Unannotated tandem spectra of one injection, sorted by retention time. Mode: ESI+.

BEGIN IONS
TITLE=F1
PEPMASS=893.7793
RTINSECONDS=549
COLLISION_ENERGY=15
70.066 26
84.081 29
86.097 53
120.082 35
129.103 36
136.076 50
715.927 33
749.796 27
774.960 29
809.775 36
824.494 42
824.994 31
834.522 27
836.462 41
857.748 33
861.153 41
864.628 39
869.873 43
870.868 29
872.228 33
883.220 30
887.065 31
887.393 33
888.415 28
888.967 38
889.620 33
890.470 28
893.775 100
END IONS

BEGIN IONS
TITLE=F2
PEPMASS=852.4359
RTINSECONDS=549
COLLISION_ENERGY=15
84.082 44
86.097 34
120.081 59
129.104 53
136.076 45
199.771 50
712.652 100
729.542 41
759.412 45
763.528 55
764.689 38
781.262 39
803.425 35
808.442 54
808.689 45
809.864 37
817.429 43
819.415 42
824.590 32
825.108 67
830.676 31
830.699 35
836.355 45
837.598 51
837.947 69
842.600 54
847.463 32
850.800 34
END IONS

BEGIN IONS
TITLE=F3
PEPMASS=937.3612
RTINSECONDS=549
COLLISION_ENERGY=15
766.248 49
787.739 42
805.612 62
840.171 51
844.738 73
851.479 46
863.842 45
870.762 51
883.770 38
891.865 61
893.791 47
894.771 94
898.551 74
898.726 37
900.465 42
907.956 43
914.241 100
915.163 48
916.658 92
921.447 87
921.714 38
924.583 42
925.019 69
925.951 59
929.095 48
929.863 63
929.886 42
931.404 49
END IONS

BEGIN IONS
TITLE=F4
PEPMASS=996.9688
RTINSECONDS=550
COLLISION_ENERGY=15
654.485 48
721.621 33
785.832 49
824.767 30
830.849 30
865.386 32
876.183 46
909.591 33
940.987 56
950.752 34
963.765 39
964.385 56
964.779 30
965.516 74
967.553 51
976.218 37
977.812 50
978.944 100
980.398 64
980.427 39
983.051 47
983.586 65
985.918 41
989.593 30
989.862 32
991.304 46
992.283 32
994.432 30
END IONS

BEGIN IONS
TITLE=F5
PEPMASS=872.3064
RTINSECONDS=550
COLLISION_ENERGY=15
86.097 79
110.072 67
120.081 73
129.103 100
136.076 48
642.248 79
651.469 54
675.356 45
731.223 53
756.526 59
771.290 92
779.738 55
785.070 60
790.178 50
802.186 49
804.066 45
810.284 71
813.462 52
830.448 47
833.394 94
841.284 49
843.720 52
854.633 88
861.685 51
868.696 41
869.269 60
869.960 59
870.471 80
END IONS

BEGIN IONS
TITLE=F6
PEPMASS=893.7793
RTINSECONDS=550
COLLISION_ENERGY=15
84.082 51
86.097 50
120.082 89
129.103 93
136.076 61
773.515 53
777.816 73
781.528 59
791.190 79
811.691 64
818.286 69
820.559 100
833.906 90
834.803 53
837.339 56
843.956 56
856.441 52
863.979 60
866.415 59
871.475 65
873.737 73
874.051 67
880.157 59
882.028 50
883.981 56
889.481 92
890.102 77
891.978 51
END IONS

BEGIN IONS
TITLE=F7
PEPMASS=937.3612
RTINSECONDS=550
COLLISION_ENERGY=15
759.710 39
783.143 51
818.807 92
821.570 56
825.527 41
835.933 64
845.581 43
850.561 64
853.037 50
872.153 43
872.447 59
873.096 59
876.091 51
887.347 57
889.811 89
890.471 56
905.555 47
916.133 100
920.063 67
922.337 72
927.064 38
927.396 64
931.261 50
931.588 61
932.000 55
934.008 70
934.055 39
934.549 78
END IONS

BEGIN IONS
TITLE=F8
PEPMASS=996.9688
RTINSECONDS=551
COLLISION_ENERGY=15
753.508 44
766.166 35
770.362 49
778.171 51
778.298 38
813.696 37
814.326 38
829.950 55
849.278 39
855.160 51
863.280 56
865.218 40
883.949 74
912.375 36
922.577 35
940.327 55
953.596 39
961.356 49
965.544 44
968.135 35
976.184 53
981.343 100
986.556 83
987.013 39
987.456 38
988.590 37
994.232 44
995.460 34
END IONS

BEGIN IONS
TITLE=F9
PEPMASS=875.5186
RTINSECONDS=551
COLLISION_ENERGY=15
51.079 42
61.066 55
70.940 41
72.088 87
90.884 50
92.054 49
96.008 56
97.931 44
104.862 43
153.055 42
178.939 40
314.809 42
778.579 45
779.556 50
797.200 65
814.508 49
817.806 80
822.167 62
824.313 51
827.852 72
830.420 100
836.419 60
844.832 44
855.273 50
861.993 64
866.876 59
870.902 46
870.953 81
END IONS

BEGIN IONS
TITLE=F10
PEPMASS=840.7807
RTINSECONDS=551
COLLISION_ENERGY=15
70.064 37
84.081 79
86.097 80
120.083 62
126.039 39
129.104 83
136.076 38
563.518 36
707.297 46
710.457 37
726.632 51
743.982 44
751.004 34
770.543 58
775.927 56
777.762 89
784.228 50
790.848 65
795.150 48
809.202 38
813.759 45
816.394 48
817.861 64
820.273 100
820.626 50
825.001 53
832.937 45
839.256 58
END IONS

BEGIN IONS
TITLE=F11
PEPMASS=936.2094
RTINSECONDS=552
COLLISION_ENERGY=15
120.082 60
252.931 41
282.841 51
689.508 47
789.574 30
814.939 41
819.833 46
823.684 34
835.758 32
848.546 59
857.601 50
866.671 31
874.503 30
884.409 39
884.989 59
885.971 32
895.553 100
906.805 40
908.679 32
911.135 29
911.306 42
915.018 43
921.597 45
923.341 34
925.802 49
927.236 57
927.553 47
932.328 53
END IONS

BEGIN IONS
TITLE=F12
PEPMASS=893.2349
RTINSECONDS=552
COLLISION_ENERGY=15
86.097 100
120.081 73
129.102 68
136.077 83
740.220 76
776.701 58
790.571 66
793.033 83
794.013 99
806.058 61
812.063 70
818.726 57
819.743 65
820.731 62
826.414 67
837.440 64
840.540 74
842.274 57
844.733 56
860.665 80
867.119 79
880.294 73
881.958 68
886.085 68
886.304 65
888.015 65
888.471 59
889.982 60
END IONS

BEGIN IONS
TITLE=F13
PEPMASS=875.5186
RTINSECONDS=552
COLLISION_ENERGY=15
84.081 31
86.098 35
120.082 40
129.103 80
648.894 31
710.889 36
760.415 35
793.929 45
803.322 36
806.593 55
819.549 41
819.780 32
820.641 38
824.879 100
830.371 35
831.908 38
835.802 36
847.245 35
851.173 35
851.489 35
851.571 32
853.219 47
854.975 49
859.184 98
861.323 61
867.465 37
867.669 48
867.872 32
END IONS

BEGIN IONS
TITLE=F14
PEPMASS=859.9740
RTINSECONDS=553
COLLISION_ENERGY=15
86.097 63
120.082 59
129.102 75
136.076 69
235.814 78
634.417 69
642.443 63
645.353 65
692.961 60
719.317 70
762.087 60
762.928 97
765.153 61
773.990 54
798.887 57
804.269 79
808.771 57
817.682 68
819.499 100
819.705 56
831.802 71
838.768 64
838.796 65
842.673 66
853.606 64
855.719 66
856.066 65
858.033 58
END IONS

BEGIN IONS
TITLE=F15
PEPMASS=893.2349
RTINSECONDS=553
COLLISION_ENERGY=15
84.081 54
120.081 49
129.103 41
136.076 40
694.151 100
717.436 31
722.913 34
744.306 36
753.258 39
758.933 32
762.689 36
783.613 46
796.328 37
796.467 49
802.977 47
810.715 45
823.489 37
825.994 39
836.825 37
840.216 40
871.124 32
871.310 31
882.539 33
883.338 36
883.462 36
885.675 31
890.704 48
891.377 36
END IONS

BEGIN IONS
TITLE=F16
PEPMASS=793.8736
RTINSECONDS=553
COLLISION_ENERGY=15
50.939 57
51.963 42
53.046 80
60.002 34
61.033 35
73.026 57
85.047 43
93.104 45
98.126 37
113.995 37
124.991 38
128.928 53
129.103 64
382.418 96
495.310 34
708.109 40
728.966 36
737.964 37
750.641 48
751.671 100
757.115 37
770.891 65
771.359 69
783.143 86
783.777 35
788.989 34
789.238 45
789.595 66
END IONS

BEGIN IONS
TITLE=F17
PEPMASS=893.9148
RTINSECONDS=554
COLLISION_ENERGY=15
86.097 58
120.082 54
129.103 73
136.075 48
738.444 78
758.104 50
816.833 45
820.964 48
847.670 49
858.386 100
861.962 45
863.830 41
868.536 47
869.686 41
875.800 37
875.946 58
876.115 67
879.945 57
883.338 51
883.482 95
884.027 41
884.976 39
885.815 40
886.826 47
889.667 46
889.999 39
891.787 44
893.909 57
END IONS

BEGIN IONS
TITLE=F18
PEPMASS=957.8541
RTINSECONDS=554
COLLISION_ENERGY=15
86.097 35
727.213 41
820.870 39
826.342 45
844.829 41
855.830 37
873.072 37
889.970 51
890.535 100
897.454 36
901.272 41
903.761 74
908.055 63
913.359 45
915.864 42
918.749 44
925.420 38
934.960 47
938.133 64
943.030 53
943.419 44
943.629 55
953.002 40
955.115 56
955.454 62
955.555 36
956.111 45
956.234 42
END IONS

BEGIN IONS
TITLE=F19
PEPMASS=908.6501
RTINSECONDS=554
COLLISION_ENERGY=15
84.081 50
129.102 60
671.063 35
723.654 44
762.160 61
797.635 30
805.937 47
821.119 42
830.095 32
836.143 57
851.511 55
862.434 34
865.822 46
870.229 32
871.893 38
879.362 34
882.247 80
884.516 32
885.198 40
889.736 40
891.627 46
892.573 32
897.161 39
901.620 100
902.523 37
903.462 32
905.706 36
905.792 34
END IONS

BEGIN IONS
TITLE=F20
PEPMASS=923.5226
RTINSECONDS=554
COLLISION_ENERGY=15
86.097 44
129.103 37
672.585 33
707.610 41
753.593 56
776.328 43
796.610 33
800.274 38
819.541 63
834.136 38
835.006 47
838.016 49
839.763 50
840.874 37
866.945 53
875.386 42
889.077 34
894.239 56
897.162 53
902.387 58
904.325 71
910.579 37
911.278 39
913.220 57
913.808 35
914.800 47
920.279 100
921.230 39
END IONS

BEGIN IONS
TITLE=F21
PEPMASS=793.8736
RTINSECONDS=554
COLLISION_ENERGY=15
84.044 53
84.081 99
86.097 90
129.104 88
136.076 57
200.073 65
272.883 63
487.275 41
594.531 39
678.372 51
691.778 39
717.437 40
728.308 49
728.597 55
738.227 62
744.694 45
756.514 56
761.585 56
761.910 57
768.401 53
768.488 43
780.865 41
784.568 42
785.523 76
785.969 38
786.431 64
789.047 42
792.145 100
END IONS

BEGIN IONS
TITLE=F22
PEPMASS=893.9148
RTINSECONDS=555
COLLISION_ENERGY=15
84.081 88
86.096 88
120.081 100
129.101 78
136.076 68
717.433 74
752.000 61
762.144 76
780.411 88
803.826 72
811.246 74
824.361 69
825.736 59
834.104 74
840.606 57
846.482 60
848.035 89
849.776 61
850.756 60
858.334 82
860.935 71
864.781 64
869.442 61
877.936 65
878.809 65
889.186 86
891.122 59
892.188 58
END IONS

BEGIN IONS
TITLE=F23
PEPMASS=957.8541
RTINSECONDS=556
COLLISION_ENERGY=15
120.081 58
129.103 60
683.146 48
772.779 47
793.422 94
821.901 51
844.590 50
845.060 50
862.104 46
867.224 51
869.255 46
871.267 49
875.938 65
897.100 98
900.066 94
904.280 44
906.059 100
911.391 57
914.532 71
922.599 54
923.076 73
925.540 50
934.152 47
942.116 69
943.925 82
944.159 65
949.087 48
954.023 92
END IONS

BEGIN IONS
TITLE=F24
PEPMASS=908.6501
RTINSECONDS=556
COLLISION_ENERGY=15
110.070 41
120.081 35
129.103 45
705.014 34
727.279 40
813.585 40
824.068 42
833.178 36
838.971 45
843.044 93
850.586 52
854.399 34
860.247 58
868.319 61
870.654 100
871.891 42
875.056 44
879.118 93
879.724 41
886.514 34
888.512 46
889.311 35
892.800 33
900.737 36
900.821 37
902.670 63
904.075 58
905.208 51
END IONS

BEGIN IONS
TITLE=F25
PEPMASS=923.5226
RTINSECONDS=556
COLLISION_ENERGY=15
86.097 41
787.265 46
796.016 58
814.470 66
817.372 46
818.421 43
825.736 47
842.600 48
849.302 50
852.057 50
859.137 43
860.531 53
863.811 43
865.428 47
875.133 46
884.160 44
889.911 46
892.410 54
894.846 41
896.116 68
898.479 65
908.423 69
913.496 44
915.418 55
917.790 44
921.250 46
921.621 40
921.685 100
END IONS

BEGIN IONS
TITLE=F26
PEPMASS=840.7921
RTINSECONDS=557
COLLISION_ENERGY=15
52.024 64
58.984 48
71.966 52
86.097 50
98.883 86
109.958 86
120.081 60
125.958 90
136.820 92
166.832 87
241.818 50
752.819 94
757.386 74
759.758 51
763.962 100
775.849 61
785.889 57
786.443 62
793.185 64
799.843 66
807.966 50
809.704 64
831.675 98
832.267 55
833.365 90
835.972 64
838.129 61
839.103 51
END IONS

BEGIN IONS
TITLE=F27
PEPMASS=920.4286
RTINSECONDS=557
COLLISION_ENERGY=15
86.097 38
120.083 42
129.104 46
136.076 41
759.440 34
768.124 60
790.461 51
802.419 52
804.409 45
817.754 49
821.762 44
823.370 43
826.738 48
836.018 38
841.708 81
864.983 41
881.266 100
893.725 59
896.472 40
898.900 85
902.397 49
908.993 34
912.346 38
913.293 50
914.424 54
916.541 45
917.211 49
918.579 42
END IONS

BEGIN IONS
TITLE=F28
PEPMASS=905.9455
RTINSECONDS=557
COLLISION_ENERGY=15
86.096 25
129.103 20
639.398 27
682.938 20
694.974 23
720.109 26
731.510 100
748.923 25
793.041 26
801.486 35
814.605 39
819.327 22
822.802 43
824.508 32
844.056 26
854.111 24
886.062 25
888.156 36
889.985 43
890.746 27
893.788 23
896.934 32
900.340 45
902.865 34
902.911 27
903.676 36
903.818 43
904.095 22
END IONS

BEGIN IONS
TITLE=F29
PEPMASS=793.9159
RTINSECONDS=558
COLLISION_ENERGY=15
70.065 36
84.044 52
84.081 60
86.097 99
110.072 54
120.081 62
129.104 45
136.077 57
246.206 100
502.606 35
681.866 51
684.592 66
685.035 73
694.541 61
709.798 54
728.153 35
728.542 42
742.776 52
756.906 49
761.490 99
767.010 47
772.426 39
773.508 49
773.588 39
780.745 44
782.867 49
788.690 43
790.559 35
END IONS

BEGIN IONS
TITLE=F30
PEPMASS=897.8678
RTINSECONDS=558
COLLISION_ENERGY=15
86.097 58
120.081 55
718.817 50
739.256 65
750.992 64
758.601 54
783.813 59
797.461 76
809.506 57
817.589 74
826.578 70
840.650 59
841.814 52
841.880 84
851.225 63
861.012 100
866.354 53
869.366 49
869.591 59
870.165 46
871.706 65
875.804 71
886.231 95
888.100 78
889.270 62
890.736 49
891.642 50
895.978 56
END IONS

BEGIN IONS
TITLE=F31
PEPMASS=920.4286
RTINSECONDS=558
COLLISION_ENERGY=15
70.065 61
84.081 52
110.073 49
120.081 60
129.104 52
136.077 72
660.957 49
722.059 82
746.797 49
760.228 100
762.264 58
774.524 56
822.732 56
827.043 51
857.429 53
860.198 49
863.788 67
865.695 80
868.104 92
871.788 53
880.372 70
882.070 93
894.220 63
898.388 64
905.481 56
910.471 74
916.175 54
916.860 71
END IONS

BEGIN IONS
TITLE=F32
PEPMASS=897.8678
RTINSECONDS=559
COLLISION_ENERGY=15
84.081 40
120.081 34
129.102 45
655.721 61
677.707 43
704.243 58
717.940 43
757.669 34
763.720 45
774.212 70
786.363 35
809.896 54
832.599 45
841.364 47
852.019 34
862.183 32
863.779 61
866.543 32
866.948 77
872.528 79
873.277 31
878.207 39
878.301 37
882.071 33
887.631 89
888.724 34
895.607 39
896.351 100
END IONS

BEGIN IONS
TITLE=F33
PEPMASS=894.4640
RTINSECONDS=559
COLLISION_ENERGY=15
54.063 65
57.013 55
72.987 100
120.001 42
130.161 34
146.847 53
369.658 70
712.538 51
740.572 34
741.644 57
748.484 36
753.625 52
754.451 62
767.371 47
803.962 44
817.360 62
832.015 47
838.408 40
839.588 41
843.294 42
847.451 35
852.295 35
855.621 59
858.993 54
863.540 51
873.905 60
887.125 65
891.875 75
END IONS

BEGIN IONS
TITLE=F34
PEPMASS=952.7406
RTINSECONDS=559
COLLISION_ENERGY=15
84.081 31
86.097 32
129.101 42
162.014 30
688.887 34
772.581 34
793.045 100
837.991 35
853.993 28
854.281 35
857.793 28
858.807 45
872.513 29
888.834 48
894.972 33
907.082 39
908.864 45
912.332 39
917.618 30
939.262 33
941.472 45
942.075 34
944.550 36
945.525 96
948.124 35
948.831 57
950.730 48
952.753 47
END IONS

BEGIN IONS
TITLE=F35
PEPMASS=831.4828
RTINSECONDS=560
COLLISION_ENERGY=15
70.065 62
84.082 52
86.097 45
110.071 60
120.081 100
129.102 88
608.403 50
691.340 75
703.804 45
710.162 48
723.680 62
727.870 39
735.407 64
738.101 53
755.390 51
764.804 39
769.171 98
773.422 41
778.924 49
786.423 47
790.957 58
805.482 86
807.598 40
809.786 94
811.998 54
812.754 54
827.869 68
829.934 56
END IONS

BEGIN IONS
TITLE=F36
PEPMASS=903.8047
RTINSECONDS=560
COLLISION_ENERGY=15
110.072 27
120.081 25
166.173 100
561.142 34
646.465 28
720.311 25
730.744 30
766.321 30
790.157 30
814.069 34
838.250 30
839.448 31
844.121 38
853.849 31
856.761 27
863.656 36
875.556 27
876.659 47
877.453 44
883.061 25
887.493 65
887.688 32
891.838 36
892.808 36
893.820 43
895.472 28
897.284 46
901.192 28
END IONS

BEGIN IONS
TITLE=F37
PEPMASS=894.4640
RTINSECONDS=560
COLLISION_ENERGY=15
86.096 43
129.102 87
136.076 38
596.067 37
675.344 51
704.298 100
709.161 50
749.377 56
755.582 52
757.202 43
768.007 51
773.245 46
780.556 47
789.529 56
801.666 86
801.785 44
809.755 52
825.001 36
834.114 46
835.322 90
838.229 45
845.008 47
851.822 43
862.661 38
882.116 45
886.042 53
887.540 60
888.541 64
END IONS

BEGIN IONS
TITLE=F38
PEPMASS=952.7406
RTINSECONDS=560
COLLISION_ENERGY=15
84.081 60
120.080 81
136.076 70
790.429 66
815.038 92
821.565 91
850.031 55
859.431 94
860.653 70
866.414 83
870.925 87
878.894 70
885.480 90
898.295 100
909.476 59
914.971 59
920.558 81
923.325 67
929.369 57
934.714 61
935.212 65
939.489 57
940.011 64
940.308 59
940.790 62
945.928 60
949.697 97
951.058 75
END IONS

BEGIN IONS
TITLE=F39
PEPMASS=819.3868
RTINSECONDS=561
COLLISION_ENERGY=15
70.065 65
72.080 46
84.080 36
86.096 48
120.081 65
129.103 100
136.076 51
604.984 35
610.676 61
681.861 43
704.222 36
710.969 45
732.849 46
734.957 48
758.987 34
763.522 41
784.414 47
788.815 64
791.252 36
791.494 41
794.616 73
795.599 40
799.637 67
803.043 44
806.164 34
806.555 39
814.505 52
815.822 44
END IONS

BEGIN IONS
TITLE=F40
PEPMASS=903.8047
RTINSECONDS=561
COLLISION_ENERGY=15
86.096 53
120.080 49
136.077 68
702.134 42
722.637 48
725.802 56
791.380 60
797.963 40
798.211 57
837.630 42
841.198 54
847.525 100
848.594 55
848.791 89
863.223 58
866.504 52
868.790 43
870.955 39
875.256 51
877.715 43
880.560 97
881.890 58
882.236 52
884.140 43
887.026 48
888.823 75
897.955 47
902.106 53
END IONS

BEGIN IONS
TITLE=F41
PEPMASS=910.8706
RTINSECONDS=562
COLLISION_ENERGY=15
58.021 64
60.969 66
61.049 92
168.893 71
761.590 52
770.248 86
802.661 52
814.175 94
819.166 53
827.053 54
827.990 73
829.516 55
830.620 79
830.933 79
849.226 71
855.105 75
860.555 79
864.843 80
866.121 67
868.345 96
878.188 100
883.989 78
886.784 50
888.986 78
890.165 89
899.677 59
903.491 56
907.052 63
END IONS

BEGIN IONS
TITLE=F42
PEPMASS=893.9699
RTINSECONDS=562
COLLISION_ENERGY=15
86.097 40
129.103 50
734.806 38
784.949 54
805.363 34
826.652 36
841.277 56
846.252 34
847.762 39
847.819 39
848.029 37
853.929 65
865.848 100
865.887 51
867.060 42
869.904 56
875.893 56
877.141 34
878.388 38
879.618 38
883.414 44
885.671 47
889.644 51
890.027 44
891.690 41
891.902 52
892.377 37
892.399 39
END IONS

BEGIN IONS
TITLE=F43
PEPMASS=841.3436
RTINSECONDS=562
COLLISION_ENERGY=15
84.081 44
120.080 45
129.103 100
136.077 41
594.006 31
613.627 40
669.657 40
742.131 31
755.134 38
760.525 32
765.123 51
771.059 35
790.252 35
809.108 30
810.452 30
814.679 36
814.745 31
815.177 45
821.605 36
822.551 70
825.535 59
826.760 34
829.251 37
829.746 67
836.431 32
838.977 39
839.200 37
839.748 44
END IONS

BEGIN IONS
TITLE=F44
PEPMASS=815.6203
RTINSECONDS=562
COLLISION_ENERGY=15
70.065 51
72.081 51
84.081 73
129.103 72
136.075 53
614.423 54
640.691 44
667.331 56
696.320 47
699.401 58
705.674 48
709.201 91
726.638 75
735.538 47
740.626 76
752.766 100
753.050 45
767.672 56
776.433 71
780.531 54
782.095 80
789.288 47
793.118 46
794.610 68
798.922 56
802.982 51
806.434 56
807.985 70
END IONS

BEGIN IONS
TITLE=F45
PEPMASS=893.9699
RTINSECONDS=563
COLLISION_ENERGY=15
70.066 33
84.081 39
129.102 45
175.071 100
575.368 32
656.284 32
721.232 54
722.485 40
724.436 33
816.548 36
824.918 32
828.293 53
835.064 36
840.754 65
850.278 34
855.806 53
859.660 36
863.354 32
864.727 43
867.194 65
871.742 53
873.440 35
876.572 69
882.408 33
886.861 33
890.835 32
891.313 41
891.822 72
END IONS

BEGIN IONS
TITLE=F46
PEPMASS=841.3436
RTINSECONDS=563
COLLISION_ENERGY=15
84.081 43
86.097 55
120.082 83
129.103 69
136.076 76
699.997 45
705.574 46
722.102 60
726.143 42
731.683 45
755.523 62
763.399 53
799.431 50
802.056 60
803.064 52
805.475 48
806.114 44
813.491 52
824.508 100
825.778 46
829.962 56
830.320 65
830.435 42
831.136 66
835.897 50
837.327 58
837.880 100
838.935 55
END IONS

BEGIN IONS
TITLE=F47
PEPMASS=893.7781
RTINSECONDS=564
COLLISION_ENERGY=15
54.049 45
55.977 48
59.959 48
72.968 83
78.095 48
140.031 49
233.997 58
753.860 67
769.252 65
786.995 77
795.810 77
798.622 72
827.521 100
830.034 53
831.259 68
838.296 45
841.480 56
841.988 88
843.834 74
861.991 59
863.592 47
864.604 54
871.073 55
871.742 75
875.672 54
887.717 86
890.858 82
892.123 64
END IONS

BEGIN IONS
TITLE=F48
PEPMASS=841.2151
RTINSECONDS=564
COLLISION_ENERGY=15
84.081 100
86.097 52
110.072 72
120.080 59
129.103 100
136.076 49
521.301 44
693.385 49
718.044 65
743.401 53
743.646 89
772.055 66
774.474 49
776.353 45
785.957 44
805.471 54
814.314 71
817.371 66
819.877 55
823.309 60
824.211 60
824.500 67
825.504 87
827.257 64
829.767 52
837.913 81
839.392 53
841.209 48
END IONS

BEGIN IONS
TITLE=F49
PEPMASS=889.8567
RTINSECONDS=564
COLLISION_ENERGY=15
84.081 47
86.096 73
120.083 71
700.384 56
726.966 80
768.672 50
787.428 50
802.965 50
812.042 47
815.804 76
819.787 47
836.131 50
837.223 48
840.433 46
845.445 79
848.647 50
856.231 47
856.362 75
856.511 93
857.196 100
864.201 52
864.694 45
866.292 66
866.459 53
866.797 52
887.359 56
887.755 83
888.080 65
END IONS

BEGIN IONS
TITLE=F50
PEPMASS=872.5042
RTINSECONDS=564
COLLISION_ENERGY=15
86.096 43
129.104 42
606.863 50
723.754 39
724.408 56
740.879 43
747.148 51
754.151 58
757.025 48
764.870 58
769.336 97
778.170 47
803.080 59
812.998 60
818.423 39
819.523 88
829.237 92
829.767 72
834.449 64
838.377 54
845.510 53
850.820 71
858.523 100
860.999 65
864.142 42
869.563 47
870.076 64
870.586 68
END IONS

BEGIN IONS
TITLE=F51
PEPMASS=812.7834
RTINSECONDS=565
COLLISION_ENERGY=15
70.065 32
72.081 58
86.096 72
110.072 47
120.081 68
129.104 40
136.077 57
159.091 68
624.628 36
639.160 44
701.884 81
706.262 58
709.396 38
712.217 39
718.508 75
739.073 46
741.251 36
751.623 34
754.580 38
761.117 33
762.862 34
767.125 45
779.353 58
782.152 39
798.229 46
806.443 33
808.139 42
811.041 100
END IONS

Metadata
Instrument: Waters SYNAPT G2-S
